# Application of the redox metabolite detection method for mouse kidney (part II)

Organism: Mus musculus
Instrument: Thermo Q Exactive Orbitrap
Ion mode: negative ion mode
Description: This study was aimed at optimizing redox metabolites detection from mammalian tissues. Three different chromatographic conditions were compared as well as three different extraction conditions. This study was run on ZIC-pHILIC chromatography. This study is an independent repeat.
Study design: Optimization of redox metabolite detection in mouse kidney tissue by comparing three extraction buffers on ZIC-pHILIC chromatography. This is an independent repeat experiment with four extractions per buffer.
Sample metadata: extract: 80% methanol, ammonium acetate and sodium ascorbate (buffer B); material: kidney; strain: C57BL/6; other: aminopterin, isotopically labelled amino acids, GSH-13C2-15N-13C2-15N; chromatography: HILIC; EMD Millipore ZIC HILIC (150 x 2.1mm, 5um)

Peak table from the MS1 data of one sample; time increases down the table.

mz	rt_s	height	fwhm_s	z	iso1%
125.900	390	7.1e4	21	-	-
242.078	391	2.2e5	21	1	11
228.999	391	1.1e5	21	-	-
156.943	391	9.0e4	7	-	-
207.004	393	1.5e5	18	-	-
294.994	393	1.0e5	19	-	-
158.046	393	6.7e4	21	-	-
94.977	393	6.4e4	13	-	-
256.059	393	5.1e4	9	-	-
246.996	393	4.8e4	16	-	-
316.152	394	1.4e5	18	-	-
417.572	394	1.1e5	18	-	-
244.906	394	8.1e4	18	-	-
242.221	394	5.1e4	4	-	-
122.968	396	3.1e5	19	-	-
283.078	396	2.3e5	16	-	-
217.108	396	1.3e5	19	-	-
337.055	396	5.3e4	7	-	-
250.922	396	4.6e4	8	-	-
96.977	397	3.1e5	36	-	-
189.088	397	1.7e5	22	-	-
161.046	397	6.3e4	25	-	-
232.925	397	6.0e4	19	-	-
157.572	397	5.0e4	12	-	-
171.066	399	9.6e4	141	-	-
131.035	399	8.8e4	103	-	-
132.030	399	7.7e4	21	-	-
94.993	399	7.6e4	110	-	-
164.065	400	1.1e5	22	-	-
151.032	400	7.1e4	7	-	-
222.098	400	6.1e4	21	-	-
372.116	400	5.1e4	13	-	-
310.878	400	5.0e4	9	-	-
157.051	400	4.7e4	16	-	-
153.030	402	8.5e4	13	-	-
223.028	402	7.3e4	28	-	-
293.114	403	2.0e5	19	1	23
151.032	403	1.0e5	7	-	-
74.994	403	9.2e4	63	-	-
239.959	403	7.2e4	19	-	-
149.046	404	1.7e5	22	-	-
235.008	404	7.2e4	10	-	-
366.980	406	6.5e4	24	-	-
325.042	406	2.1e5	15	-	-
187.098	406	1.5e5	28	-	-
204.913	406	1.3e5	82	-	-
108.020	406	1.0e5	21	-	-
260.133	406	6.8e4	15	-	-
170.028	406	6.2e4	138	-	-
153.999	406	5.7e4	9	-	-
207.045	406	5.0e4	31	-	-
192.034	406	4.8e4	15	-	-
96.977	407	2.8e5	7	-	-
180.034	407	8.2e4	18	-	-
185.118	407	6.3e4	37	-	-
183.103	407	5.7e4	107	-	-
213.001	409	1.7e5	22	-	-
303.060	409	1.7e5	16	-	-
252.993	409	6.1e4	17	-	-
152.023	410	2.7e5	19	-	-
214.022	410	2.0e5	25	-	-
364.982	410	1.8e5	21	-	-
146.082	410	1.0e5	19	-	-
276.932	410	8.3e4	80	-	-
233.030	410	7.0e4	19	-	-
150.042	410	5.9e4	25	-	-
228.975	410	5.6e4	4	-	-
327.012	410	5.3e4	10	-	-
194.940	410	5.3e4	67	-	-
102.056	412	9.9e4	103	-	-
153.999	412	9.5e4	6	-	-
345.023	412	7.8e4	19	-	-
174.978	413	2.1e5	19	-	-
116.929	413	5.0e4	21	-	-
320.935	413	4.6e4	9	-	-
105.019	415	2.3e5	7	-	-
151.040	415	2.1e5	9	-	-
305.029	415	1.3e5	15	-	-
214.970	415	9.2e4	16	-	-
248.924	415	7.3e4	12	-	-
125.036	415	4.6e4	16	-	-
280.942	416	6.3e4	16	-	-
173.057	416	1.7e5	19	-	-
160.025	416	7.5e4	22	-	-
294.904	416	6.9e4	9	-	-
220.936	416	6.6e4	21	-	-
124.988	416	5.7e4	13	-	-
140.978	418	1.8e5	88	-	-
258.921	418	1.3e5	63	-	-
232.925	418	9.6e4	30	-	-
296.074	418	9.0e4	12	-	-
110.025	418	6.1e4	48	-	-
125.900	418	5.9e4	6	-	-
326.961	418	5.9e4	12	-	-
302.161	418	5.6e4	13	-	-
242.008	419	4.9e4	15	-	-
96.977	419	2.7e5	9	-	-
175.072	419	1.8e5	18	-	-
143.046	419	1.3e5	19	-	-
206.950	419	1.2e5	81	-	-
